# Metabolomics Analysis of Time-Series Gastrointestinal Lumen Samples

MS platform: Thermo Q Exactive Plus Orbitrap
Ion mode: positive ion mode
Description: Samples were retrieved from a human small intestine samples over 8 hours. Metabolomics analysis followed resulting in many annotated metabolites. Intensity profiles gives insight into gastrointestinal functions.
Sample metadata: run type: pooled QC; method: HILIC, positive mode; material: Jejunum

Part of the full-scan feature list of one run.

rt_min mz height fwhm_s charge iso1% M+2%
1.19 283.0965 7.0e5 2 - - -
1.19 210.0074 5.3e5 2 - - -
1.19 327.2649 4.5e5 2 - - -
1.19 260.0207 2.8e5 2 - - -
1.19 113.0235 2.7e5 2 - - -
1.19 309.2277 2.6e5 2 - - -
1.19 130.0501 2.4e5 2 - - -
1.20 251.1858 2.3e6 3 1 14 -
1.20 336.0755 1.5e6 2 - - -
1.20 186.1492 1.3e6 4 1 11 -
1.20 102.1279 1.2e6 2 - - -
1.20 231.2070 4.3e5 2 - - -
1.20 227.1645 4.1e5 3 - - -
1.20 303.1345 2.5e5 2 - - -
1.21 242.1756 3.8e5 2 - - -
1.21 471.3800 3.7e5 2 - - -
1.21 188.1284 2.8e5 2 - - -
1.21 89.0598 4.8e5 3 - - -
1.21 367.0128 3.1e5 2 - - -
1.21 542.3182 3.1e5 1 - - -
1.21 196.1184 2.8e5 2 - - -
1.21 179.0918 2.7e5 2 - - -
1.21 363.2628 2.7e5 2 - - -
1.22 111.0919 2.1e6 2 1 5 -
1.22 347.1609 1.4e6 5 1 20 -
1.22 152.1284 5.3e5 2 - - -
1.22 229.1440 3.6e5 4 - - -
1.22 73.0649 2.9e5 3 - - -
1.23 217.1914 1.2e6 3 1 13 -
1.23 109.1014 1.0e6 2 1 8 -
1.23 60.0447 9.5e5 16 - - -
1.23 416.2684 8.7e5 2 - - -
1.23 240.1447 6.5e5 2 - - -
1.23 231.0942 4.5e5 2 - - -
1.23 336.3113 4.1e5 2 - - -
1.23 232.1912 2.4e5 2 - - -
1.24 155.1069 5.7e5 3 - - -
1.24 489.3578 3.9e5 2 - - -
1.24 223.1183 3.6e5 2 - - -
1.24 364.3429 2.8e5 2 - - -
1.25 74.0965 2.2e6 4 - - -
1.25 94.0653 1.2e6 2 - - -
1.25 80.0496 8.2e5 1 - - -
1.25 287.1396 4.3e5 2 - - -
1.25 114.0915 1.2e6 2 1 13 -
1.26 214.0336 6.0e5 15 - - -
1.27 460.2945 6.4e5 2 - - -
1.27 408.3692 3.7e5 2 - - -
1.27 488.3260 3.5e5 2 1 13 -
1.27 533.3839 2.7e5 2 - - -
1.27 380.3377 2.5e5 2 - - -
1.28 158.1179 1.4e6 3 1 8 -
1.28 95.0857 5.7e5 3 - - -
1.28 368.1172 5.7e5 2 - - -
1.28 103.0059 4.3e5 2 - - -
1.28 196.0854 2.9e5 2 - - -
1.28 203.1760 2.7e5 3 - - -
1.28 108.0810 2.7e5 8 - - -
1.28 74.0965 2.2e6 4 - - -
1.28 193.1440 2.0e6 3 1 8 -
1.28 238.2019 8.2e5 2 - - -
1.28 210.1705 5.8e5 2 - - -
1.28 95.0493 4.9e5 27 - - -
1.28 117.0912 3.7e5 2 - - -
1.28 237.1705 2.9e5 3 - - -
1.29 214.1450 4.9e5 4 - - -
1.30 216.1961 2.7e6 2 1 11 -
1.30 60.0447 8.4e5 3 - - -
1.30 261.2544 5.7e5 2 - - -
1.30 252.0543 3.6e5 2 - - -
1.30 92.0371 2.7e5 3 - - -
1.30 124.0396 2.6e5 2 - - -
1.31 214.0308 5.4e5 5 - - -
1.31 504.3210 5.0e5 2 - - -
1.31 383.0075 4.7e5 2 - - -
1.31 424.3641 2.8e5 2 - - -
1.31 452.3954 2.8e5 2 - - -
1.31 434.0760 1.3e6 4 1 16 4
1.31 451.1028 4.8e5 2 1 26 -
1.32 209.1388 4.6e5 2 - - -
1.33 417.0496 4.0e5 2 - - -
1.33 88.1122 8.1e5 2 - - -
1.33 214.1487 6.4e5 8 1 12 -
1.33 468.3903 4.5e5 1 1 26 -
1.33 548.3471 3.0e5 2 - - -
1.33 198.1771 2.5e5 5 - - -
1.34 272.2226 2.5e6 2 1 19 -
1.34 254.2121 1.0e6 2 1 15 -
1.34 317.2806 8.1e5 2 - - -
1.34 202.1807 3.2e5 2 - - -
1.34 347.1608 2.7e5 2 - - -
1.34 404.1747 2.5e5 1 - - -
1.34 226.0538 6.4e5 2 - - -
1.34 597.2719 6.2e5 3 1 41 -
1.34 271.1119 2.5e5 2 - - -
1.35 146.0637 1.5e6 2 - - -
1.35 354.1192 8.4e5 2 - - -
1.35 337.0924 5.3e5 2 - - -
1.36 209.0927 4.2e5 2 - - -
1.37 468.2449 9.3e5 2 1 25 -
